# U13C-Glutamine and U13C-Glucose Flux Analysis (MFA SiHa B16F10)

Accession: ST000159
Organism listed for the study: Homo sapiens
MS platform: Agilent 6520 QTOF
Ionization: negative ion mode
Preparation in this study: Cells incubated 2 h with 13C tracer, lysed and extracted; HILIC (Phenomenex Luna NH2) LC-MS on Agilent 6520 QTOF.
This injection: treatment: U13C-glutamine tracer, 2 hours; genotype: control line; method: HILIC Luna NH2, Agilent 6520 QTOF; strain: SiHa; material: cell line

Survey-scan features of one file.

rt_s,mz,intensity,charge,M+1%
943,473.282,1.2e3,-,-
943,192.068,1.2e3,-,-
943,432.265,1.2e3,-,-
943,352.856,9.8e2,-,-
944,203.069,2.5e3,-,-
944,318.146,1.0e3,-,-
944,260.090,9.4e2,-,-
945,194.937,3.2e3,1,15
945,202.071,2.8e3,-,-
945,983.001,1.4e3,-,-
945,289.066,1.0e3,-,-
945,475.302,1.0e3,-,-
945,232.067,9.9e2,-,-
945,459.303,9.6e2,-,-
945,489.289,9.2e2,-,-
946,176.982,2.0e3,-,-
946,357.099,1.2e3,-,-
946,214.916,9.6e2,-,-
947,177.040,1.7e3,-,-
947,144.067,1.1e3,-,-
947,150.078,9.1e2,-,-
948,189.055,3.1e3,1,23
948,146.043,1.7e3,-,-
948,607.380,9.1e2,-,-
949,204.914,1.7e3,-,-
949,187.097,1.5e3,-,-
949,285.100,1.5e3,-,-
949,208.072,1.2e3,-,-
949,176.929,1.2e3,-,-
949,235.110,1.0e3,-,-
949,459.312,9.0e2,-,-
949,607.374,8.9e2,-,-
950,405.157,1.3e3,-,-
951,156.950,2.1e3,-,-
951,138.942,2.0e3,-,-
951,114.021,1.9e3,-,-
951,210.920,1.4e3,-,-
951,156.033,1.4e3,-,-
951,173.077,1.1e3,-,-
951,218.078,9.1e2,-,-
952,147.034,1.5e3,-,-
952,192.071,1.3e3,-,-
952,211.077,1.2e3,-,-
953,88.042,1.3e3,-,-
953,193.066,1.1e3,-,-
953,131.055,9.3e2,-,-
954,233.052,1.4e3,-,-
954,982.994,1.3e3,-,-
954,196.027,1.0e3,-,-
956,187.103,1.5e3,-,-
956,168.048,9.2e2,-,-
957,156.956,1.9e3,-,-
957,178.059,1.5e3,-,-
957,150.941,1.4e3,-,-
957,145.101,1.1e3,-,-
957,517.112,1.1e3,-,-
957,328.002,1.0e3,-,-
957,208.077,1.0e3,-,-
958,271.103,1.4e3,-,-
959,139.003,1.4e3,-,-
959,120.985,9.5e2,-,-
960,121.039,3.0e3,-,-
960,96.976,1.9e3,-,-
960,134.980,1.6e3,-,-
960,614.143,1.4e3,-,-
960,211.081,1.0e3,-,-
961,98.958,1.4e3,-,-
961,210.923,1.2e3,-,-
961,405.166,1.1e3,-,-
962,122.975,2.1e3,-,-
962,78.966,1.6e3,-,-
962,635.127,1.3e3,-,-
963,204.919,1.5e3,-,-
963,185.090,1.4e3,-,-
963,880.026,1.0e3,-,-
964,74.030,2.8e3,-,-
964,176.990,2.0e3,-,-
964,255.240,1.3e3,-,-
964,116.078,1.0e3,-,-
965,156.959,1.5e3,-,-
965,839.094,1.1e3,1,39
965,461.295,1.1e3,-,-
965,475.308,1.1e3,-,-
965,275.113,1.1e3,-,-
965,473.294,1.0e3,-,-
966,194.948,2.9e3,-,-
966,233.054,1.4e3,-,-
966,279.043,1.2e3,-,-
967,136.988,9.3e2,-,-
968,645.036,2.9e3,-,-
968,118.021,2.8e3,-,-
968,138.947,2.1e3,-,-
968,157.131,1.1e3,-,-
968,159.016,1.1e3,-,-
968,607.381,9.4e2,-,-
969,630.064,2.8e3,1,35
969,59.020,2.2e3,-,-
969,672.022,1.2e3,-,-
969,564.073,1.1e3,-,-
969,636.053,1.0e3,-,-
969,239.002,9.2e2,-,-
970,416.275,1.3e3,-,-
970,263.017,1.2e3,-,-
970,139.034,1.1e3,-,-
970,710.047,1.0e3,-,-
970,176.938,9.8e2,-,-
971,132.943,1.9e3,-,-
971,156.954,1.7e3,-,-
972,204.923,1.2e3,-,-
973,646.032,1.6e3,1,62
973,150.942,1.3e3,-,-
973,111.024,9.6e2,-,-
974,784.150,1.9e3,1,35
974,155.950,1.3e3,-,-
974,535.037,1.1e3,-,-
974,384.987,9.9e2,-,-
975,469.045,1.0e3,-,-
975,192.910,1.0e3,-,-
975,323.032,9.3e2,-,-
975,120.044,9.2e2,-,-
976,609.066,3.1e3,-,-
976,522.043,1.6e3,-,-
976,271.106,1.3e3,-,-
976,687.998,1.1e3,-,-
976,243.034,1.0e3,-,-
976,430.104,9.2e2,-,-
977,427.082,3.1e3,-,-
977,259.028,2.9e3,-,-
977,174.964,2.4e3,-,-
977,282.032,2.2e3,-,-
977,210.921,1.8e3,-,-
977,134.976,1.6e3,-,-
977,204.918,1.2e3,-,-
977,283.270,1.1e3,-,-
977,430.098,1.1e3,-,-
977,485.021,1.1e3,-,-
978,173.962,2.5e3,-,-
978,624.986,1.4e3,-,-
978,304.061,1.4e3,-,-
978,132.036,1.1e3,-,-
979,141.017,2.5e3,-,-
979,272.095,2.3e3,-,-
979,568.060,2.1e3,1,25
979,71.017,1.7e3,-,-
979,146.047,1.5e3,-,-
979,138.985,1.5e3,-,-
980,143.110,9.8e2,-,-
980,193.055,9.7e2,-,-
980,241.145,9.1e2,-,-
981,273.040,1.4e3,-,-
981,353.059,1.1e3,-,-
981,313.976,1.1e3,-,-
981,432.266,9.7e2,-,-
982,523.047,2.0e3,1,29
982,235.993,1.7e3,-,-
982,305.047,1.6e3,-,-
982,664.119,1.3e3,1,43
982,231.030,1.2e3,-,-
982,317.980,1.1e3,-,-
982,94.987,9.7e2,-,-
982,130.088,9.6e2,-,-
982,120.038,9.1e2,-,-
982,726.023,9.0e2,-,-
983,263.009,3.0e3,1,24
983,318.982,2.3e3,-,-
983,211.083,1.2e3,-,-
983,193.059,9.9e2,-,-
984,171.065,1.8e3,-,-
984,529.046,1.7e3,-,-
985,216.913,1.6e3,-,-
985,273.038,1.6e3,-,-
985,352.860,1.0e3,-,-
985,201.019,9.8e2,-,-
985,300.046,9.3e2,-,-
986,404.045,3.0e3,-,-
986,348.907,1.8e3,-,-
986,254.906,1.5e3,-,-
986,271.100,1.2e3,-,-
986,171.007,1.2e3,-,-
986,337.001,9.5e2,-,-
987,96.964,2.8e3,-,-
987,255.233,1.3e3,-,-
987,285.097,1.2e3,-,-
987,214.924,1.1e3,-,-
987,254.970,1.0e3,-,-
988,265.082,2.9e3,-,-
988,270.937,1.7e3,-,-
988,475.305,1.1e3,-,-
988,350.848,1.1e3,-,-
988,314.889,9.5e2,-,-
988,217.984,9.3e2,-,-
989,188.960,2.6e3,-,-
989,366.927,2.1e3,-,-
989,396.864,1.3e3,-,-
989,337.900,1.1e3,-,-
989,356.991,1.0e3,-,-
989,326.908,1.0e3,-,-
990,134.917,3.0e3,-,-
990,198.957,1.9e3,-,-
990,335.894,1.1e3,-,-
990,290.949,9.0e2,-,-
991,274.893,2.7e3,-,-
991,272.091,2.1e3,-,-
991,334.864,2.1e3,-,-
991,290.869,1.9e3,-,-
991,382.101,1.6e3,1,26
991,236.912,1.4e3,-,-
991,287.954,1.4e3,-,-
991,146.045,1.3e3,-,-
991,340.932,9.5e2,-,-
992,88.989,1.4e3,-,-
992,136.031,1.3e3,-,-
992,122.026,1.1e3,-,-
992,214.918,1.1e3,-,-
993,354.049,2.0e3,1,30
993,289.037,2.0e3,-,-
993,275.098,1.6e3,-,-
993,150.030,1.3e3,-,-
993,176.896,1.3e3,-,-
993,196.911,1.1e3,-,-
994,145.015,1.3e3,-,-
994,247.049,1.2e3,-,-
994,150.034,1.1e3,-,-
996,208.935,2.6e3,-,-
997,176.927,1.4e3,-,-
997,192.070,1.3e3,-,-
998,272.088,2.0e3,-,-
998,283.264,1.0e3,-,-
999,210.921,2.5e3,-,-
999,433.295,2.1e3,-,-
999,232.063,1.0e3,-,-
999,143.106,1.0e3,-,-
1000,200.988,2.6e3,-,-
1001,325.024,1.3e3,-,-
1001,361.189,1.0e3,-,-
1001,195.035,9.5e2,-,-
1002,432.264,1.3e3,-,-
1003,310.901,2.5e3,-,-
1003,134.971,1.6e3,-,-
1003,156.990,1.1e3,-,-
1003,463.274,9.3e2,-,-
1003,261.127,9.1e2,-,-
1004,405.157,1.4e3,1,41
1004,208.074,1.2e3,-,-
1005,233.046,1.5e3,-,-
1006,271.098,1.5e3,-,-
1006,157.123,1.4e3,-,-
1006,120.036,9.7e2,-,-
1007,293.892,1.1e3,-,-
1007,186.974,9.2e2,-,-
1008,196.994,1.3e3,-,-
1008,237.870,1.1e3,-,-
1008,132.030,8.9e2,-,-
1009,156.947,3.1e3,-,-
1009,275.106,1.3e3,-,-
1009,151.062,1.3e3,-,-
1009,140.938,1.1e3,-,-
1009,353.048,1.0e3,-,-
1010,122.969,2.1e3,-,-
1010,475.303,1.4e3,-,-
1010,473.289,1.0e3,1,51
1011,370.866,1.2e3,-,-
1011,354.046,9.8e2,-,-
1011,285.048,9.6e2,-,-
1012,238.877,1.5e3,-,-
1012,235.181,1.2e3,-,-
1012,254.958,1.1e3,-,-
1012,236.867,1.0e3,-,-
1012,159.894,9.3e2,-,-
1013,240.870,1.8e3,-,-
1013,294.890,1.3e3,-,-
1013,234.875,1.2e3,-,-
1013,140.936,1.1e3,-,-
1013,270.932,9.2e2,-,-
1014,233.925,2.4e3,-,-
1014,588.073,1.8e3,-,-
1014,285.100,1.3e3,-,-
1015,174.057,1.8e3,-,-
1015,233.048,1.4e3,-,-
1016,220.888,1.6e3,-,-
1016,177.036,1.5e3,-,-
1016,601.322,1.3e3,-,-
1016,672.085,1.2e3,-,-
1017,655.107,3.2e3,-,-
1017,304.062,1.8e3,-,-
1017,233.046,1.4e3,-,-
1018,604.070,2.0e3,-,-
1018,344.033,1.5e3,-,-
1018,214.915,1.4e3,-,-
1018,447.278,1.3e3,-,-
1018,654.114,9.0e2,-,-
1019,651.100,2.6e3,-,-
1019,253.019,1.6e3,-,-
1019,709.038,1.3e3,1,38
1020,635.126,2.4e3,1,34
1020,687.056,1.8e3,-,-
1020,615.151,1.7e3,-,-
1020,693.063,1.7e3,1,36
1021,673.082,1.2e3,-,-
1021,150.079,1.1e3,-,-
1021,307.575,1.0e3,-,-
1021,656.110,9.2e2,-,-
1022,650.102,3.1e3,-,-
1022,272.090,2.9e3,-,-
1022,146.040,1.4e3,-,-
1022,638.140,1.4e3,-,-
1022,202.054,1.0e3,-,-
1022,208.070,1.0e3,-,-
1022,285.045,9.0e2,-,-
1023,344.040,1.5e3,-,-
1023,325.023,1.4e3,-,-
1023,270.927,1.0e3,-,-
1024,328.056,1.7e3,-,-
1025,614.148,3.1e3,-,-
1027,308.075,2.4e3,1,31
1027,311.093,1.3e3,-,-
1028,361.191,9.3e2,-,-
1029,220.889,1.8e3,-,-
1029,325.020,1.2e3,-,-
1029,293.889,1.1e3,-,-
1029,211.080,9.9e2,-,-
1029,672.089,9.6e2,-,-
1030,176.982,2.1e3,-,-
1030,175.949,9.6e2,-,-
1031,151.063,1.4e3,-,-
1031,396.860,1.1e3,-,-
1032,256.893,1.8e3,-,-
1032,288.908,1.6e3,-,-
1032,230.913,1.2e3,-,-
1033,233.922,1.8e3,-,-
1033,118.950,1.3e3,-,-
1033,136.041,8.9e2,-,-
1034,78.960,2.6e3,-,-
1034,214.931,1.9e3,-,-
1034,291.032,1.3e3,-,-
1035,216.925,1.7e3,-,-
1035,254.904,1.0e3,-,-
1036,312.887,2.2e3,-,-
1036,216.928,1.7e3,-,-
1036,330.883,1.3e3,-,-
1037,252.922,2.4e3,-,-
1037,705.988,1.3e3,-,-
1037,311.093,1.1e3,-,-
1037,338.891,1.1e3,-,-
1037,372.848,1.0e3,-,-
1038,96.970,1.2e3,-,-
1038,650.108,1.0e3,-,-
1039,352.857,2.2e3,-,-
1039,290.875,9.9e2,-,-
1043,134.925,1.8e3,-,-
1043,252.915,1.0e3,-,-
1044,188.902,1.4e3,-,-
1044,118.941,1.4e3,-,-
1044,156.986,1.1e3,-,-
1044,283.265,1.0e3,-,-
1044,291.030,9.2e2,-,-
1046,178.894,2.6e3,-,-
1046,308.078,9.6e2,-,-
1047,880.021,2.9e3,1,25
1047,332.846,1.3e3,-,-
1047,247.056,1.1e3,-,-
1048,956.973,2.2e3,-,-
1048,691.978,2.1e3,-,-
1048,150.938,1.8e3,-,-
1048,1030.014,1.5e3,-,-
1048,186.972,1.1e3,-,-
1048,314.920,1.1e3,-,-
1048,1033.988,9.0e2,-,-
1049,136.893,1.4e3,-,-
1049,275.882,9.9e2,-,-
1050,236.950,1.8e3,-,-
1051,325.006,1.3e3,-,-
1051,271.096,1.3e3,-,-
1051,247.059,1.1e3,-,-
1051,160.893,1.1e3,-,-
1052,236.953,2.4e3,-,-
1052,118.932,2.0e3,-,-
1053,351.860,2.5e3,-,-
1053,138.911,2.3e3,-,-
1053,265.144,1.2e3,-,-
1053,275.103,1.0e3,-,-
1053,388.970,9.8e2,-,-
1054,285.081,1.8e3,-,-
1054,348.853,9.9e2,-,-
1055,154.885,2.7e3,-,-
1055,118.929,1.6e3,-,-
1056,193.052,1.2e3,-,-
1056,157.124,1.1e3,-,-
1056,211.078,9.0e2,-,-
1057,271.099,1.2e3,-,-
1058,197.906,2.0e3,-,-
1058,193.908,1.1e3,-,-
1060,98.952,1.9e3,-,-
1060,253.023,9.0e2,-,-
1061,362.052,1.6e3,-,-
1061,304.082,8.9e2,-,-
1062,311.991,1.3e3,-,-
1062,428.835,1.2e3,-,-
1062,208.069,9.5e2,-,-
1062,271.881,9.2e2,-,-
